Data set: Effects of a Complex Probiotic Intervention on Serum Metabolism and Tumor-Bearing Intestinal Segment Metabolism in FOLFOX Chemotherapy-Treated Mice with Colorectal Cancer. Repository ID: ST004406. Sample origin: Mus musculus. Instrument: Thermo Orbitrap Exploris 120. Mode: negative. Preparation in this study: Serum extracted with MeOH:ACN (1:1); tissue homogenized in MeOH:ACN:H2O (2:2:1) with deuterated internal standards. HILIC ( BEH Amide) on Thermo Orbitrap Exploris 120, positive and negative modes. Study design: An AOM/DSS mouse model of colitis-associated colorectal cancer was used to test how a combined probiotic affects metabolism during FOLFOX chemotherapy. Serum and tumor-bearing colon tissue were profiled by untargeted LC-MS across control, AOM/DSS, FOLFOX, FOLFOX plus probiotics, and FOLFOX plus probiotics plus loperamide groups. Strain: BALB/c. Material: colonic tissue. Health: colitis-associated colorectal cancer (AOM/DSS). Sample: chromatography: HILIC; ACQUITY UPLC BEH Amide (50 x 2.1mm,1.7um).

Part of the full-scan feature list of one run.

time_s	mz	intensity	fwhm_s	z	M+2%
203	299.016	1.9e5	3	-	-
203	722.949	1.8e5	7	-	-
203	645.468	1.7e5	3	-	-
203	532.981	1.6e6	14	-	-
203	131.046	1.4e6	3	-	-
203	155.020	8.3e5	3	-	-
203	75.008	7.7e5	3	-	-
203	565.966	7.7e5	9	-	-
203	504.969	5.2e5	13	-	-
203	154.036	4.0e5	3	-	-
203	302.121	3.9e5	3	-	-
203	659.949	3.9e5	10	-	-
203	466.126	3.0e5	3	-	-
203	251.096	3.0e5	3	-	-
203	284.017	2.3e5	3	-	-
203	712.932	1.9e5	7	-	-
203	444.057	1.8e5	5	-	-
203	619.451	1.8e5	7	-	-
204	220.118	1.5e6	3	-	-
204	146.082	4.5e5	3	-	-
204	347.032	4.4e5	3	-	-
204	429.036	4.0e5	3	-	-
204	131.034	4.0e5	3	-	-
204	201.087	3.0e5	3	-	-
204	630.929	2.9e5	8	-	-
204	572.091	2.0e5	3	-	-
204	246.980	2.1e6	12	1	-
204	85.029	9.3e5	3	-	-
204	524.965	4.4e5	13	2	-
204	142.995	3.7e5	9	-	-
204	581.912	2.3e5	8	-	-
204	100.985	1.6e5	10	-	-
205	651.935	4.3e5	13	2	-
205	671.932	3.3e5	7	-	-
205	663.915	3.2e5	7	-	-
205	745.917	2.9e5	7	-	-
205	607.470	2.3e5	7	-	-
205	681.959	2.1e5	9	-	-
205	728.877	2.0e5	8	-	-
205	757.899	1.9e5	5	-	-
205	259.129	1.8e5	3	-	-
205	642.910	1.6e5	7	-	-
205	173.093	1.6e5	3	-	-
206	121.029	7.6e5	4	-	-
206	704.917	5.5e5	9	-	-
206	786.919	5.0e5	11	-	-
206	618.949	4.9e5	9	-	-
206	610.933	4.6e5	8	-	-
206	640.455	2.6e5	9	-	-
206	566.468	2.0e5	9	2	-
206	249.996	1.9e5	4	-	-
206	558.452	1.8e5	9	-	-
206	202.083	1.8e5	4	-	-
206	763.959	1.7e5	9	-	-
206	227.067	1.5e5	3	-	-
207	598.953	1.4e6	10	1	-
207	239.076	6.8e5	3	-	-
207	557.951	6.0e5	9	-	-
207	536.946	3.5e5	9	-	-
207	232.093	3.5e5	4	-	-
207	810.881	1.6e5	9	-	-
207	156.027	2.1e6	3	-	-
207	368.975	1.0e6	11	-	-
207	516.950	8.6e5	9	1	-
207	286.973	5.7e5	10	-	-
207	402.035	4.9e5	3	-	-
207	622.914	4.9e5	9	-	-
207	320.033	4.7e5	3	-	-
207	434.947	4.5e5	9	-	-
207	577.946	4.4e5	8	-	-
207	569.932	4.0e5	8	-	-
207	238.030	3.7e5	3	-	-
207	528.930	3.1e5	8	-	-
207	484.038	3.0e5	3	-	-
207	360.025	2.9e5	3	-	-
207	548.927	2.5e5	7	-	-
207	590.002	2.3e5	3	-	-
207	508.000	2.2e5	2	-	-
207	540.911	2.1e5	8	-	-
207	556.942	2.0e5	9	-	-
207	675.896	1.7e5	6	-	-
207	826.911	1.7e5	9	-	-
207	242.051	1.6e5	3	-	-
208	450.978	1.4e6	11	-	-
208	638.945	4.5e5	10	-	-
208	101.980	4.4e5	10	-	-
208	204.970	3.6e5	11	-	-
208	521.100	2.9e5	5	-	-
208	589.928	2.8e5	7	-	-
208	483.964	2.6e5	9	-	-
208	352.944	2.4e5	9	-	-
208	495.944	1.8e5	8	-	-
208	309.039	1.8e5	3	-	-
208	114.017	1.7e5	3	-	-
208	507.925	1.7e5	7	-	-
208	662.907	1.6e5	8	-	-
208	744.909	1.6e5	9	-	-
208	573.954	1.5e5	7	-	-
208	475.948	1.5e5	9	-	-
209	243.123	4.4e5	3	-	-
209	161.056	3.9e5	3	-	-
209	125.900	1.9e5	36	-	-
209	194.905	1.7e5	7	-	-
209	630.959	1.6e5	10	-	-
209	472.002	1.5e5	8	-	-
210	103.003	2.0e6	4	-	-
210	164.038	3.3e5	4	-	-
210	426.960	2.9e5	11	-	-
210	241.093	2.5e5	6	-	-
210	248.998	2.4e5	3	-	-
210	466.952	1.9e5	9	-	-
210	150.030	1.7e6	3	-	-
210	105.037	5.4e5	4	-	-
210	590.966	3.7e5	12	-	-
210	508.964	3.6e5	10	-	-
210	204.033	3.5e5	3	-	-
210	218.077	3.4e5	3	-	-
210	202.071	2.9e5	2	-	-
210	442.991	2.3e5	11	-	-
210	548.955	2.0e5	7	-	-
210	331.001	1.7e5	3	-	-
210	166.996	1.7e5	3	-	-
211	320.055	2.3e5	7	-	-
212	161.045	2.1e6	4	1	-
212	390.100	1.5e6	3	1	-
212	472.103	6.1e5	3	-	-
212	554.107	3.0e5	3	-	-
212	445.130	2.1e5	10	-	-
212	220.082	2.0e5	3	-	-
212	413.052	1.1e6	5	1	-
212	495.054	7.3e5	4	1	-
212	555.075	4.9e5	5	1	-
212	579.037	4.3e5	4	1	-
212	371.041	3.9e5	4	-	-
212	661.040	3.6e5	3	-	-
212	497.034	3.3e5	3	-	-
212	476.148	3.2e5	2	-	-
212	577.057	3.1e5	3	1	-
212	747.087	2.3e5	3	-	-
212	202.083	2.3e5	3	-	-
212	637.078	2.2e5	5	-	-
212	665.085	2.2e5	3	-	-
212	743.042	2.2e5	3	-	-
212	286.101	2.1e5	3	-	-
212	571.129	1.9e5	3	-	-
212	601.019	1.7e5	3	-	-
212	519.016	1.7e5	3	-	-
213	167.043	1.6e6	4	1	-
213	249.046	1.6e6	4	1	-
213	391.070	1.3e6	5	1	14
213	309.067	1.1e6	5	1	-
213	473.073	9.9e5	5	1	-
213	127.051	8.6e5	3	-	-
213	331.049	8.1e5	3	1	-
213	477.117	6.8e5	3	-	-
213	395.115	5.5e5	3	-	-
213	559.120	5.0e5	3	-	-
213	123.902	4.0e5	37	-	-
213	499.099	3.6e5	3	-	-
213	417.097	3.0e5	3	-	-
213	581.102	2.9e5	3	-	-
213	289.038	2.8e5	4	-	-
213	319.077	2.6e5	3	-	-
213	641.123	2.3e5	3	-	-
213	335.094	2.3e5	3	-	-
213	229.043	1.7e5	3	-	-
213	146.059	1.6e5	3	-	-
214	102.056	1.1e6	3	-	-
214	142.998	2.8e5	5	-	-
214	518.094	2.5e5	3	-	-
214	208.020	1.8e5	5	-	-
214	436.091	1.7e5	3	-	-
214	268.041	1.6e5	7	-	-
214	231.059	1.6e6	3	1	-
214	216.023	1.4e6	5	-	-
214	186.038	1.2e6	6	1	-
214	116.007	1.2e6	3	-	-
214	258.070	8.8e5	3	-	-
214	299.096	8.5e5	3	1	-
214	432.046	3.6e5	7	-	-
214	144.027	3.3e5	5	-	-
214	162.030	3.2e5	10	-	-
214	235.030	3.0e5	6	-	-
214	377.055	2.8e5	8	-	-
214	290.022	2.7e5	7	-	-
214	350.043	2.7e5	7	-	-
214	372.025	2.3e5	7	-	-
214	278.051	2.2e5	5	-	-
214	295.051	2.2e5	7	-	-
214	514.049	2.2e5	5	-	-
214	454.028	2.1e5	7	-	-
214	296.061	1.9e5	5	-	-
214	463.102	1.7e5	3	-	-
214	285.081	1.6e5	3	-	-
215	213.049	6.5e5	7	-	-
215	245.113	4.7e5	3	-	-
215	459.057	2.7e5	7	-	-
215	399.036	2.4e5	7	-	-
215	317.033	2.4e5	7	-	-
215	153.027	1.9e5	5	-	-
